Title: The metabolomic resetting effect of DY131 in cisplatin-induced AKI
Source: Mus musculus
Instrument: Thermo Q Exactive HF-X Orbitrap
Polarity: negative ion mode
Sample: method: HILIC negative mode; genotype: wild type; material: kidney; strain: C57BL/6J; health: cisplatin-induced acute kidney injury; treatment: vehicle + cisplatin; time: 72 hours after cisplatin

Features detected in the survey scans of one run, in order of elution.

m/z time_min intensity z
216.087 4.72 2.4e4 -
159.065 4.72 2.3e4 -
163.024 4.72 2.0e4 -
168.102 4.72 1.9e4 -
270.007 4.74 6.3e4 -
183.015 4.74 6.2e4 -
173.002 4.74 3.7e4 -
237.973 4.74 2.6e4 -
328.981 4.75 2.3e5 -
78.958 4.75 1.9e5 -
185.056 4.75 1.4e5 -
498.949 4.75 8.7e4 -
191.019 4.75 6.7e4 -
173.986 4.75 4.2e4 -
469.099 4.75 3.7e4 -
80.964 4.75 3.3e4 -
229.082 4.75 3.0e4 -
241.217 4.75 2.6e4 -
150.041 4.77 1.8e5 -
187.097 4.77 4.3e4 -
186.076 4.78 1.1e5 -
127.896 4.78 7.0e4 -
166.050 4.78 4.4e4 -
176.987 4.78 3.5e4 -
260.077 4.81 1.7e5 -
288.076 4.81 1.6e5 -
140.034 4.81 1.0e5 -
161.045 4.81 1.0e5 -
109.051 4.81 7.5e4 -
212.090 4.83 1.3e5 -
323.219 4.83 1.1e5 -
102.018 4.83 6.7e4 -
129.679 4.83 5.7e4 -
208.118 4.84 1.8e5 -
156.990 4.84 1.7e5 -
151.060 4.87 1.0e5 -
157.122 4.87 7.6e4 -
190.995 4.87 7.0e4 -
96.008 4.87 5.4e4 -
146.024 4.87 5.1e4 -
